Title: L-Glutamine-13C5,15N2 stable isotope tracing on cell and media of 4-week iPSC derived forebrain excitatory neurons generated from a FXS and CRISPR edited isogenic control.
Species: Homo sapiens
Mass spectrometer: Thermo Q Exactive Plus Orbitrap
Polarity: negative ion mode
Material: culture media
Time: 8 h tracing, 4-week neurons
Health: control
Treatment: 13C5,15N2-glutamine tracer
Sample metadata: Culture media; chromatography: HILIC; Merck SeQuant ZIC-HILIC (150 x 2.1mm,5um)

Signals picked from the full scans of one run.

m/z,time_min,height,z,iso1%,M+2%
176.057,6.73,1.4e5,-,-,-
185.046,6.73,1.3e5,-,-,-
255.100,6.73,1.2e5,-,-,-
242.105,6.73,1.2e5,-,-,-
241.084,6.73,1.2e5,-,-,-
226.073,6.73,1.2e5,-,-,-
115.029,6.73,1.2e5,-,-,-
203.057,6.73,1.2e5,-,-,-
224.094,6.73,1.2e5,-,-,-
170.046,6.73,1.2e5,-,-,-
132.039,6.73,1.2e5,-,-,-
104.024,6.73,1.1e5,-,-,-
212.075,6.73,1.1e5,-,-,-
240.089,6.73,1.1e5,1,8,-
212.057,6.73,1.0e5,-,-,-
189.041,6.73,9.9e4,-,-,-
223.073,6.73,9.3e4,-,-,-
207.088,6.73,9.3e4,-,-,-
232.084,6.73,9.1e4,-,-,-
227.104,6.73,9.0e4,-,-,-
217.073,6.73,8.5e4,-,-,-
187.073,6.73,8.4e4,-,-,-
257.116,6.73,8.3e4,-,-,-
84.027,6.73,8.3e4,-,-,-
153.066,6.73,8.2e4,-,-,-
253.087,6.81,3.8e5,-,-,-
360.131,6.83,3.2e5,1,16,2
112.016,6.83,8.7e4,-,-,-
115.014,6.85,1.0e5,-,-,-
96.976,6.88,2.2e5,-,-,-
417.156,6.90,1.2e5,-,-,-
242.052,6.95,2.0e5,-,-,-
344.102,6.95,1.8e5,1,7,-
366.109,6.96,6.5e5,-,-,-
287.052,6.96,1.1e5,-,-,-
113.023,6.98,6.4e5,-,-,-
71.012,6.98,5.0e5,-,-,-
143.034,6.98,1.9e5,-,-,-
153.016,6.98,1.5e5,-,-,-
315.094,6.98,1.3e5,-,-,-
323.079,6.98,7.1e5,1,13,2
288.049,6.98,1.3e5,1,33,-
322.083,7.00,1.9e5,-,-,-
76.003,7.00,1.5e5,-,-,-
72.992,7.00,8.3e4,-,-,-
125.023,7.05,1.4e5,-,-,-
257.819,7.05,1.2e5,-,-,-
255.822,7.05,1.1e5,-,-,-
82.040,7.09,7.7e5,-,-,-
110.035,7.09,7.0e5,-,-,-
161.045,7.09,6.3e5,-,-,-
108.019,7.09,5.4e5,-,-,-
86.023,7.09,5.1e5,-,-,-
125.035,7.09,4.9e5,-,-,-
97.039,7.09,4.2e5,-,-,-
111.055,7.09,4.2e5,-,-,-
158.046,7.09,3.7e5,-,-,-
96.055,7.09,3.3e5,-,-,-
134.071,7.09,3.1e5,-,-,-
117.020,7.09,3.0e5,-,-,-
94.003,7.09,2.8e5,-,-,-
178.061,7.09,2.8e5,-,-,-
120.019,7.09,2.6e5,-,-,-
272.944,7.09,2.5e5,-,-,-
164.082,7.09,2.2e5,-,-,-
96.008,7.09,2.1e5,-,-,-
226.073,7.09,1.7e5,-,-,-
232.084,7.09,1.6e5,-,-,-
149.035,7.09,1.4e5,-,-,-
176.057,7.09,1.4e5,-,-,-
187.073,7.09,1.3e5,-,-,-
108.044,7.09,1.3e5,-,-,-
230.068,7.09,1.3e5,-,-,-
266.116,7.09,1.2e5,-,-,-
100.003,7.09,1.1e5,-,-,-
168.041,7.09,1.1e5,-,-,-
94.040,7.09,1.1e5,-,-,-
93.045,7.09,9.5e4,-,-,-
96.044,7.09,9.1e4,-,-,-
137.071,7.09,8.9e4,-,-,-
249.089,7.09,8.6e4,-,-,-
149.071,7.09,8.3e4,-,-,-
124.050,7.12,7.8e5,-,-,-
107.043,7.12,7.7e5,-,-,-
189.078,7.12,7.4e5,-,-,-
162.066,7.12,6.8e5,-,-,-
172.062,7.12,6.7e5,-,-,-
121.040,7.12,6.5e5,-,-,-
197.807,7.12,6.5e5,-,-,-
80.964,7.12,6.4e5,-,-,-
144.056,7.12,6.4e5,-,-,-
95.024,7.12,6.1e5,-,-,-
93.008,7.12,6.0e5,-,-,-
198.078,7.12,6.0e5,-,-,-
187.062,7.12,5.9e5,-,-,-
177.077,7.12,5.6e5,-,-,-
195.810,7.12,5.4e5,-,-,-
173.046,7.12,5.3e5,-,-,-
146.071,7.12,5.3e5,-,-,-
160.051,7.12,5.2e5,-,-,-
173.082,7.12,5.1e5,-,-,-
202.073,7.12,4.9e5,-,-,-
216.089,7.12,4.5e5,-,-,-
116.024,7.12,4.4e5,-,-,-
119.024,7.12,4.3e5,-,-,-
137.035,7.12,4.3e5,-,-,-
146.035,7.12,4.2e5,-,-,-
138.066,7.12,4.0e5,-,-,-
214.073,7.12,4.0e5,-,-,-
213.089,7.12,3.9e5,-,-,-
210.078,7.12,3.8e5,-,-,-
184.062,7.12,3.8e5,-,-,-
164.046,7.12,3.8e5,-,-,-
201.078,7.12,3.8e5,-,-,-
190.073,7.12,3.7e5,-,-,-
108.055,7.12,3.7e5,-,-,-
225.089,7.12,3.6e5,1,3,19
185.083,7.12,3.4e5,-,-,-
183.067,7.12,3.4e5,-,-,-
199.804,7.12,3.3e5,-,-,-
200.094,7.12,3.3e5,-,-,-
161.082,7.12,3.2e5,-,-,-
135.055,7.12,3.2e5,-,-,-
196.062,7.12,3.2e5,-,-,-
156.056,7.12,3.1e5,-,-,-
174.066,7.12,3.1e5,-,-,-
166.061,7.12,3.1e5,-,-,-
228.089,7.12,3.1e5,1,4,-
191.093,7.12,3.0e5,-,-,-
212.094,7.12,3.0e5,-,-,-
139.050,7.12,2.8e5,-,-,-
203.093,7.12,2.8e5,-,-,-
150.030,7.12,2.7e5,-,-,-
188.057,7.12,2.7e5,-,-,-
119.060,7.12,2.7e5,-,-,-
174.078,7.12,2.7e5,-,-,-
155.035,7.12,2.6e5,-,-,-
123.019,7.12,2.6e5,-,-,-
138.030,7.12,2.6e5,-,-,-
191.057,7.12,2.5e5,-,-,-
165.077,7.12,2.5e5,-,-,-
89.013,7.12,2.4e5,-,-,-
94.029,7.12,2.4e5,-,-,-
204.089,7.12,2.4e5,-,-,-
270.946,7.12,2.4e5,-,-,-
193.072,7.12,2.3e5,-,-,-
159.030,7.12,2.3e5,-,-,-
255.100,7.12,2.3e5,-,-,-
162.078,7.12,2.3e5,-,-,-
135.067,7.12,2.3e5,-,-,-
158.035,7.12,2.3e5,-,-,-
211.073,7.12,2.2e5,-,-,-
241.084,7.12,2.2e5,-,-,-
239.105,7.12,2.2e5,-,-,-
142.040,7.12,2.2e5,-,-,-
147.030,7.12,2.2e5,-,-,-
158.071,7.12,2.1e5,-,-,-
151.050,7.12,2.1e5,-,-,-
200.057,7.12,2.0e5,-,-,-
169.051,7.12,2.0e5,-,-,-
201.089,7.12,2.0e5,-,-,-
229.084,7.12,2.0e5,-,-,-
230.105,7.12,2.0e5,-,-,-
205.073,7.12,1.9e5,-,-,-
243.100,7.12,1.9e5,-,-,-
199.062,7.12,1.9e5,-,-,-
199.073,7.12,1.9e5,-,-,-
162.030,7.12,1.8e5,-,-,-
151.061,7.12,1.8e5,-,-,-
224.094,7.12,1.8e5,-,-,-
172.051,7.12,1.7e5,-,-,-
185.046,7.12,1.7e5,-,-,-
182.047,7.12,1.7e5,-,-,-
203.057,7.12,1.6e5,-,-,-
137.046,7.12,1.6e5,-,-,-
242.105,7.12,1.6e5,-,-,-
115.029,7.12,1.6e5,-,-,-
176.082,7.12,1.6e5,-,-,-
217.072,7.12,1.6e5,-,-,-
213.078,7.12,1.6e5,-,-,-
218.104,7.12,1.5e5,-,-,-
177.041,7.12,1.5e5,-,-,-
197.083,7.12,1.5e5,-,-,-
176.046,7.12,1.5e5,-,-,-
135.019,7.12,1.5e5,-,-,-
257.116,7.12,1.4e5,-,-,-
188.094,7.12,1.4e5,-,-,-
212.057,7.12,1.4e5,-,-,-
251.105,7.12,1.4e5,-,-,-
246.100,7.12,1.3e5,-,-,-
223.074,7.12,1.3e5,-,-,-
180.077,7.12,1.3e5,-,-,-
98.035,7.12,1.3e5,-,-,-
117.045,7.12,1.3e5,-,-,-
170.046,7.12,1.3e5,-,-,-
218.068,7.12,1.3e5,-,-,-
219.088,7.12,1.2e5,-,-,-
227.105,7.12,1.2e5,-,-,-
190.062,7.12,1.2e5,-,-,-
267.100,7.12,1.2e5,-,-,-
144.019,7.12,1.2e5,-,-,-
146.046,7.12,1.2e5,-,-,-
244.084,7.12,1.2e5,-,-,-
269.116,7.12,1.1e5,-,-,-
220.083,7.12,1.1e5,-,-,-
252.101,7.12,1.1e5,-,-,-
222.078,7.12,1.1e5,1,10,-
207.088,7.12,1.0e5,-,-,-
227.069,7.12,1.0e5,-,-,-
271.095,7.12,9.7e4,-,-,-
192.077,7.12,9.7e4,-,-,-
282.111,7.12,9.7e4,-,-,-
155.045,7.12,9.6e4,-,-,-
264.100,7.12,9.6e4,-,-,-
231.088,7.12,9.4e4,-,-,-
214.109,7.12,9.2e4,-,-,-
153.030,7.12,9.1e4,-,-,-
170.072,7.12,9.1e4,-,-,-
294.111,7.12,8.9e4,-,-,-
195.067,7.12,8.8e4,-,-,-
278.116,7.12,8.5e4,-,-,-
285.111,7.12,8.4e4,-,-,-
239.069,7.12,8.3e4,-,-,-
240.089,7.12,1.3e5,-,-,-
173.008,7.14,7.3e5,-,-,-
142.998,7.14,5.7e5,-,-,-
111.008,7.14,3.5e5,-,-,-
169.833,7.14,2.5e5,-,-,-
323.038,7.14,2.2e5,1,9,6
167.836,7.14,1.8e5,-,-,-
164.835,7.14,1.3e5,-,-,-
228.009,7.14,1.2e5,-,-,-
226.012,7.15,3.1e5,-,-,-
369.121,7.17,6.5e5,1,12,4
260.998,7.17,6.4e5,1,4,88
361.008,7.17,5.6e5,1,11,6
282.034,7.17,3.9e5,-,-,-
208.985,7.17,2.7e5,-,-,-
305.045,7.17,1.8e5,-,-,-
163.024,7.17,1.8e5,-,-,-
318.010,7.17,1.6e5,-,-,-
254.882,7.17,1.5e5,-,-,-
303.002,7.17,1.4e5,-,-,-
171.831,7.17,1.4e5,-,-,-
252.884,7.17,1.4e5,-,-,-
368.125,7.17,1.4e5,-,-,-
210.983,7.17,1.2e5,-,-,-
112.987,7.17,1.2e5,-,-,-
136.891,7.17,1.0e5,-,-,-
353.090,7.17,9.9e4,-,-,-
212.075,7.17,9.6e4,-,-,-
329.153,7.17,9.0e4,-,-,-
471.079,7.17,9.0e4,-,-,-
182.824,7.19,1.4e5,-,-,-
360.011,7.19,1.1e5,-,-,-
141.030,7.19,9.7e4,-,-,-
319.007,7.20,5.8e5,1,17,42
239.004,7.20,3.4e5,-,-,-
325.095,7.20,3.0e5,1,7,-
473.095,7.20,1.2e5,1,18,-
136.876,7.21,3.9e5,-,-,-
164.839,7.21,3.5e5,-,-,-
209.934,7.21,2.6e5,-,-,-
117.020,7.21,1.8e5,-,-,-
178.061,7.21,1.6e5,-,-,-
158.035,7.21,1.6e5,-,-,-
142.040,7.21,1.5e5,-,-,-
199.062,7.21,1.5e5,-,-,-
132.019,7.21,1.4e5,-,-,-
119.060,7.21,1.3e5,-,-,-
182.046,7.21,1.3e5,-,-,-
155.035,7.21,1.3e5,-,-,-
185.046,7.21,1.3e5,-,-,-
162.030,7.21,1.3e5,-,-,-
108.038,7.21,1.3e5,-,-,-
159.030,7.21,1.2e5,-,-,-
146.054,7.21,1.2e5,-,-,-
201.088,7.21,1.2e5,-,-,-
211.931,7.21,1.2e5,-,-,-
107.037,7.21,1.1e5,-,-,-
316.981,7.21,1.1e5,-,-,-
143.035,7.21,1.1e5,-,-,-
110.925,7.21,1.0e5,-,-,-
148.062,7.21,9.7e4,-,-,-
187.073,7.21,8.9e4,-,-,-
153.030,7.21,8.9e4,-,-,-
293.055,7.22,3.3e5,-,-,-
164.038,7.24,8.0e5,-,-,-
162.842,7.24,4.6e5,-,-,-
138.874,7.24,3.8e5,-,-,-
253.086,7.24,3.1e5,-,-,-
165.836,7.24,3.1e5,-,-,-
287.912,7.24,2.2e5,-,-,-
362.027,7.24,2.2e5,-,-,-
475.111,7.24,1.7e5,-,-,-
140.871,7.24,1.4e5,-,-,-
295.051,7.24,1.4e5,1,6,7
311.044,7.24,1.3e5,-,-,-
389.020,7.24,1.3e5,-,-,-
379.083,7.24,1.2e5,-,-,-
313.909,7.24,1.2e5,-,-,-
371.009,7.24,1.2e5,1,15,-
116.003,7.24,1.1e5,-,-,-
406.903,7.24,1.1e5,1,19,-
302.990,7.24,9.4e4,-,-,-
338.966,7.24,9.2e4,-,-,-
363.023,7.26,7.7e5,1,14,7
288.909,7.26,7.1e5,-,-,-
377.086,7.26,3.4e5,-,-,-
110.975,7.26,2.8e5,-,-,-
169.097,7.26,2.8e5,-,-,-
267.035,7.26,2.2e5,-,-,-
152.883,7.26,2.0e5,-,-,-
336.899,7.26,1.7e5,-,-,-
150.886,7.26,1.7e5,-,-,-
329.923,7.26,1.7e5,-,-,-
306.077,7.26,1.5e5,-,-,-
311.912,7.26,1.5e5,-,-,-
441.001,7.26,1.2e5,1,23,13
331.919,7.26,1.1e5,-,-,-
112.922,7.26,8.9e4,-,-,-
370.140,7.27,1.4e5,-,-,-
154.061,7.29,1.8e5,-,-,-
289.909,7.29,1.0e5,-,-,-
312.909,7.31,5.2e5,-,-,-
330.919,7.31,4.6e5,-,-,-
78.958,7.31,4.5e5,-,-,-
314.906,7.31,2.4e5,-,-,-
332.916,7.31,2.1e5,-,-,-
418.113,7.31,2.1e5,-,-,-
268.801,7.31,1.8e5,-,-,-
366.886,7.31,1.7e5,1,26,-
328.169,7.31,1.2e5,-,-,-
249.024,7.31,1.2e5,-,-,-
234.931,7.31,9.8e4,-,-,-
163.039,7.31,9.5e4,-,-,-
371.137,7.31,4.6e5,-,-,-
370.869,7.31,2.1e5,-,-,-
258.921,7.33,4.3e5,-,-,-
129.892,7.33,4.1e5,-,-,-
206.071,7.33,2.5e5,-,-,-
286.049,7.33,2.2e5,-,-,-
346.891,7.33,2.0e5,-,-,-
154.946,7.33,1.5e5,-,-,-
174.946,7.33,1.5e5,-,-,-
257.925,7.33,1.1e5,-,-,-
346.879,7.33,1.0e5,-,-,-
320.093,7.33,8.9e4,-,-,-
110.898,7.33,8.9e4,-,-,-
198.954,7.36,7.2e5,-,-,-
246.057,7.36,4.9e5,-,-,-
364.889,7.36,3.4e5,1,17,-
276.932,7.36,2.9e5,-,-,-
292.892,7.36,2.9e5,-,-,-
197.957,7.36,2.2e5,-,-,-
286.880,7.36,1.2e5,-,-,-
288.877,7.36,1.0e5,-,-,-
348.888,7.36,9.9e4,-,-,-
248.054,7.36,1.9e5,-,-,-
254.939,7.36,8.9e4,-,-,-
131.035,7.38,6.6e5,-,-,-
172.957,7.38,4.6e5,-,-,-
234.921,7.38,1.9e5,-,-,-
108.901,7.38,1.4e5,-,-,-
221.049,7.38,1.2e5,-,-,-
148.863,7.38,1.1e5,-,-,-
126.030,7.38,1.1e5,-,-,-
199.953,7.38,1.0e5,-,-,-
310.902,7.41,3.7e5,-,-,-
146.866,7.41,3.4e5,-,-,-
144.869,7.41,3.1e5,-,-,-
252.942,7.41,2.1e5,-,-,-
112.998,7.41,1.9e5,-,-,-
327.069,7.41,8.3e4,-,-,-
233.924,7.41,2.6e5,-,-,-
176.056,7.43,7.1e5,-,-,-
105.018,7.43,5.3e5,-,-,-
116.034,7.43,4.8e5,-,-,-
192.066,7.43,3.9e5,-,-,-
160.061,7.43,3.9e5,-,-,-
158.081,7.43,3.5e5,-,-,-
102.018,7.43,3.0e5,-,-,-
215.010,7.43,2.4e5,-,-,-
177.053,7.43,1.7e5,-,-,-
143.053,7.43,1.4e5,-,-,-
112.014,7.43,8.3e4,-,-,-
136.051,7.45,7.2e5,-,-,-
326.065,7.45,7.1e5,-,-,-
361.008,7.45,6.1e5,1,12,-
318.010,7.45,4.6e5,-,-,-
282.034,7.45,3.7e5,-,-,-
163.839,7.45,3.1e5,-,-,-
88.003,7.45,3.1e5,-,-,-
328.062,7.45,2.8e5,1,7,-
209.066,7.45,1.8e5,-,-,-
166.834,7.45,1.6e5,-,-,-
268.902,7.45,1.5e5,-,-,-
270.798,7.45,1.4e5,-,-,-
266.804,7.45,1.2e5,-,-,-
203.057,7.45,1.0e5,-,-,-
